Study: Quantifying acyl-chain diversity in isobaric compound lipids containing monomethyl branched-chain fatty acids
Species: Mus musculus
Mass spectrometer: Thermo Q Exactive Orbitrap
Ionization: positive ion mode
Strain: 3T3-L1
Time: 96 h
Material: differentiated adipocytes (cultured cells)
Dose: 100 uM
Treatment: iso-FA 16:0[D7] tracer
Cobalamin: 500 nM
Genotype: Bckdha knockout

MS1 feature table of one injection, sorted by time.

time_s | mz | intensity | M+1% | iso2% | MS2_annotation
1355 | 710.628 | 5.4e6 | 45 | - |
1357 | 656.582 | 3.4e7 | 44 | 11 | C39H74O6 [M+NH4]+
1357 | 661.537 | 4.9e6 | 44 | 11 |
1366 | 743.688 | 1.0e7 | 48 | 14 |
1369 | 717.673 | 5.3e6 | 46 | 12 |
1374 | 736.644 | 1.7e7 | 52 | - |
1374 | 741.600 | 3.6e6 | 51 | 14 |
1377 | 762.660 | 1.5e7 | 54 | 21 | TG 44:3, C47H84O6 [M+NH4]+
1377 | 767.615 | 3.5e6 | 47 | 15 |
1384 | 492.404 | 3.9e6 | - | - | C30H54NO4+
1385 | 710.629 | 1.4e7 | 48 | 15 | TG 40:1, C43H80O6 [M+NH4]+
1385 | 632.633 | 5.7e6 | 50 | 12 | Cer 42:1;O2, C42H83NO3 [M+H-H2O]+
1385 | 650.644 | 5.3e6 | 47 | 11 | Cer 42:1;O2, C42H83NO3 [M+H]+
1385 | 788.675 | 3.9e6 | 56 | - | C49H90NO6+
1387 | 684.613 | 1.2e7 | 48 | 12 | TG 38:0, C41H78O6 [M+NH4]+
1390 | 699.595 | 6.3e6 | 44 | 11 |
1392 | 750.660 | 1.0e7 | 48 | 16 | C46H88NO6+
1393 | 776.675 | 1.1e7 | 57 | 22 | TG 45:3, C48H86O6 [M+NH4]+
1394 | 752.748 | 7.9e6 | 54 | 13 |
1394 | 724.644 | 3.8e6 | 46 | - | TG 41:1, C44H82O6 [M+NH4]+
1402 | 771.719 | 3.2e7 | 54 | 20 |
1404 | 745.704 | 2.5e7 | 51 | 14 |
1406 | 795.627 | 1.1e7 | 62 | 18 |
1406 | 812.654 | 9.8e6 | 69 | 19 |
1410 | 764.675 | 1.2e8 | 52 | 15 |
1410 | 818.720 | 1.2e7 | 60 | - |
1410 | 769.631 | 1.0e7 | 55 | 15 |
1410 | 846.753 | 6.1e6 | 64 | - |
1410 | 832.738 | 5.0e6 | 58 | - |
1410 | 519.440 | 4.8e6 | 41 | - | C33H59O4+
1410 | 834.752 | 4.5e6 | 52 | 15 |
1411 | 790.691 | 2.3e8 | 55 | 18 | TG 46:3, C49H88O6 [M+NH4]+
1411 | 795.647 | 2.2e7 | 54 | 15 | C49H88O6 [M+Na]+
1411 | 860.769 | 6.8e6 | 55 | 22 |
1411 | 874.785 | 4.6e6 | 60 | 19 | C55H104NO6+
1412 | 738.660 | 3.9e7 | 51 | 13 |
1412 | 797.734 | 7.6e6 | 51 | - |
1412 | 866.722 | 5.0e6 | 66 | 89 | TG 52:7, C55H92O6 [M+NH4]+
1419 | 712.644 | 5.6e6 | 46 | 13 | TG 40:0, C43H82O6 [M+NH4]+
1419 | 816.707 | 2.9e7 | 60 | - |
1419 | 821.662 | 5.1e6 | 56 | 17 |
1421 | 759.720 | 8.2e6 | 53 | 15 |
1422 | 785.735 | 1.2e7 | 56 | 20 |
1423 | 413.266 | 5.1e6 | 27 | - |
1425 | 892.738 | 1.4e7 | 62 | 23 | TG 54:8, C57H94O6 [M+NH4]+
1425 | 822.752 | 5.1e6 | 74 | - |
1425 | 848.769 | 4.6e6 | - | - | C53H102NO6+
1425 | 820.738 | 4.3e6 | - | - |
1425 | 866.722 | 5.6e6 | 58 | - | C55H96NO6+
1427 | 783.646 | 7.8e6 | 53 | 17 | C48H88O6 [M+Na]+
1428 | 778.691 | 5.7e7 | 54 | 17 | TG 45:2, C48H88O6 [M+NH4]+
1428 | 806.717 | 6.2e6 | 46 | - |
1429 | 752.676 | 1.9e7 | 52 | 14 | TG 43:1, C46H86O6 [M+NH4]+
1431 | 780.778 | 1.9e7 | 53 | 16 |
1432 | 842.722 | 1.2e7 | 59 | - | C53H96NO6+
1434 | 754.763 | 4.7e6 | 50 | 14 |
1435 | 806.793 | 4.0e6 | 58 | - |
1437 | 804.706 | 2.3e7 | 57 | - | TG 47:3, C50H90O6 [M+NH4]+
1438 | 528.500 | 4.5e6 | 39 | 8 |
1439 | 868.738 | 2.2e7 | 62 | 26 |
1439 | 869.828 | 8.0e6 | 58 | 19 |
1439 | 855.813 | 6.6e6 | 59 | - |
1439 | 883.844 | 5.3e6 | 61 | 19 |
1439 | 841.797 | 5.2e6 | 58 | - |
1439 | 799.751 | 2.4e8 | 55 | 17 |
1439 | 773.735 | 1.1e8 | 51 | 14 |
1439 | 894.753 | 6.8e6 | 60 | 50 |
1439 | 798.745 | 6.1e6 | - | - |
1439 | 843.812 | 4.8e6 | 53 | 16 |
1440 | 747.719 | 1.2e7 | 51 | 16 |
1441 | 825.765 | 5.2e7 | 59 | - |
1441 | 830.721 | 5.8e6 | 55 | - | C52H96NO6+
1445 | 874.784 | 1.8e7 | 70 | - |
1445 | 860.769 | 9.8e6 | 62 | - |
1445 | 839.650 | 4.9e6 | 60 | 21 |
1446 | 818.722 | 1.2e9 | 57 | 18 |
1446 | 823.676 | 5.8e7 | 56 | 16 |
1446 | 547.471 | 3.3e7 | 41 | - | C35H63O4+
1446 | 888.800 | 3.1e7 | 63 | 19 |
1446 | 846.750 | 2.6e7 | 52 | - |
1446 | 902.815 | 1.6e7 | 66 | 22 |
1446 | 832.737 | 5.9e6 | 58 | - |
1446 | 1624.368 | 3.6e6 | 113 | 68 |
1446 | 1598.352 | 3.5e6 | 121 | - |
1448 | 792.707 | 5.8e8 | 53 | 16 |
1448 | 521.456 | 1.4e7 | 36 | 8 | C33H61O4+
1448 | 876.797 | 1.0e7 | 62 | - |
1449 | 797.662 | 2.1e7 | 59 | 18 |
1449 | 862.784 | 1.9e7 | 61 | 20 |
1449 | 848.767 | 1.3e7 | 57 | - |
1449 | 834.753 | 6.3e6 | 67 | - |
1450 | 766.691 | 1.6e8 | 53 | 15 | TG 44:1, C47H88O6 [M+NH4]+
1450 | 836.768 | 6.9e6 | 58 | 19 |
1450 | 549.484 | 4.5e6 | 43 | 11 |
1450 | 519.440 | 4.2e6 | 36 | - |
1450 | 771.646 | 3.8e6 | 57 | 20 | C47H88NaO6+
1450 | 792.631 | 3.5e6 | - | - |
1453 | 844.738 | 9.3e7 | 58 | - | TG 50:4, C53H94O6 [M+NH4]+
1453 | 740.675 | 1.8e7 | 44 | 14 |
1453 | 868.738 | 1.1e7 | 56 | - |
1455 | 901.798 | 2.7e7 | 59 | - |
1455 | 849.693 | 7.1e6 | 55 | 20 |
1455 | 906.753 | 3.9e6 | 64 | - |
1457 | 813.766 | 2.4e7 | 56 | 25 |
1458 | 787.751 | 5.9e7 | 54 | 16 |
1460 | 761.735 | 1.0e7 | 52 | 14 |
1462 | 851.782 | 9.2e6 | 57 | - |
1462 | 920.769 | 9.9e6 | 63 | 31 | C59H102NO6+
1462 | 436.341 | 3.9e6 | - | - |
1463 | 478.388 | 7.9e6 | - | - |
1464 | 899.708 | 6.1e6 | 60 | - |
1464 | 837.693 | 5.2e6 | 53 | 14 |
1465 | 832.738 | 5.7e7 | 59 | 24 |
1465 | 894.754 | 3.8e7 | 66 | - | C57H100NO6+
1466 | 806.723 | 1.2e8 | 56 | 18 | TG 47:2, C50H92O6 [M+NH4]+
1466 | 868.738 | 8.9e6 | 58 | - |
1466 | 811.677 | 7.9e6 | 59 | 14 |
1468 | 808.810 | 1.1e8 | 54 | 15 |
1468 | 780.707 | 1.0e8 | 54 | 16 | TG 45:1, C48H90O6 [M+NH4]+
1468 | 807.803 | 5.4e6 | - | - |
1468 | 785.662 | 5.1e6 | 60 | 17 |
1468 | 878.888 | 4.1e6 | 59 | 19 |
1469 | 877.798 | 2.3e7 | 57 | 19 |
1469 | 903.813 | 1.6e7 | 61 | 25 |
1469 | 872.761 | 5.3e6 | - | - |
1469 | 850.784 | 3.7e6 | - | - |
1470 | 782.794 | 2.3e7 | 56 | 15 |
1471 | 754.691 | 1.3e7 | 51 | 14 | TG 43:0, C46H88O6 [M+NH4]+
1471 | 839.781 | 3.7e6 | 65 | - |
1472 | 834.825 | 4.2e7 | 59 | 22 |
1473 | 858.753 | 5.2e6 | 64 | - | C54H100NO6+
1475 | 883.844 | 1.9e7 | 65 | - |
1475 | 911.875 | 1.7e7 | 60 | - |
1475 | 856.815 | 1.5e7 | - | - |
1475 | 869.828 | 1.1e7 | 63 | - |
1475 | 1642.486 | 4.5e6 | 132 | 73 |
1476 | 897.859 | 3.5e7 | 59 | 19 |
1477 | 827.782 | 1.1e9 | 56 | 18 |
1477 | 556.531 | 2.9e7 | 39 | 8 |
1477 | 826.776 | 2.8e7 | - | - |
1477 | 848.711 | 4.4e6 | 51 | 20 |
1478 | 855.810 | 2.8e7 | - | - |
1478 | 885.857 | 1.1e7 | 52 | 14 |
1478 | 841.796 | 5.4e6 | 61 | - |
1478 | 922.784 | 4.0e6 | 78 | 33 | C59H104NO6+
1479 | 801.766 | 4.8e8 | 55 | 16 |
1479 | 871.843 | 1.7e7 | 62 | 19 |
1479 | 800.760 | 1.2e7 | - | - |
1479 | 857.826 | 1.2e7 | 49 | 24 |
1479 | 530.515 | 7.1e6 | 33 | 7 |
1479 | 843.812 | 5.1e6 | 62 | - |
1479 | 827.848 | 4.3e6 | 61 | - |
1480 | 870.753 | 4.0e7 | 63 | - |
1480 | 896.769 | 2.9e7 | 61 | 23 |
1480 | 528.499 | 3.6e6 | 37 | - |
1480 | 775.750 | 5.7e7 | 50 | 14 |
1482 | 853.796 | 8.2e7 | 60 | - |
1483 | 888.801 | 8.6e6 | 58 | - |
1484 | 846.753 | 1.0e9 | 60 | 19 | TG 50:3, C53H96O6 [M+NH4]+
1484 | 851.708 | 3.2e7 | 58 | 19 |
1484 | 916.831 | 2.6e7 | 68 | 20 |
1484 | 575.502 | 2.1e7 | 33 | 8 |
1484 | 874.784 | 1.8e7 | 62 | - |
1484 | 902.816 | 1.4e7 | 79 | - |
1484 | 930.847 | 1.3e7 | 73 | 20 |
1485 | 910.856 | 9.7e6 | - | - |
1485 | 818.723 | 7.7e6 | 63 | - |
1485 | 792.707 | 4.2e6 | - | - |
1486 | 904.826 | 2.0e7 | 63 | - |
1486 | 877.803 | 1.4e7 | - | - |
1487 | 825.692 | 4.0e7 | 60 | - |
1487 | 547.471 | 2.4e7 | 40 | - | C35H63O4+
1487 | 1629.400 | 4.9e6 | 63 | - |
1487 | 821.805 | 4.7e6 | - | - |
1488 | 820.738 | 2.0e9 | 57 | 18 | TG 48:2, C51H94O6 [M+NH4]+
1488 | 549.487 | 5.0e7 | 37 | 8 | C35H65O4+
1488 | 862.784 | 1.2e7 | 61 | - |
1489 | 794.723 | 6.7e8 | 57 | 16 |
1489 | 890.816 | 4.0e7 | 69 | 21 | C56H108NO6+
1489 | 876.799 | 2.3e7 | - | - |
1489 | 521.456 | 1.4e7 | 40 | - | C33H61O4+
1489 | 841.667 | 4.0e6 | 63 | - |
1489 | 803.713 | 3.4e6 | 50 | - | C51H94O6 [M+H]+
1490 | 864.800 | 1.8e7 | 65 | 20 |
1490 | 850.778 | 1.1e7 | 59 | - |
1490 | 796.808 | 1.1e7 | 52 | 12 |
1490 | 523.472 | 8.9e6 | 38 | - |
1490 | 1628.398 | 4.7e6 | - | - |
1491 | 799.678 | 1.1e7 | 53 | - |
1491 | 878.813 | 1.1e7 | - | - |
1492 | 768.707 | 7.2e7 | 49 | 14 |
1492 | 872.769 | 5.0e7 | 65 | - |
1494 | 929.830 | 6.7e6 | - | - |
1495 | 870.753 | 4.4e6 | 60 | - |
1496 | 903.814 | 2.8e7 | - | - |
1497 | 841.798 | 4.4e7 | 54 | 23 |
1498 | 815.783 | 1.0e8 | 57 | 16 |
1498 | 885.859 | 4.0e6 | - | - |
1499 | 817.870 | 1.7e7 | 57 | 16 |
1499 | 886.858 | 5.4e6 | 53 | - |
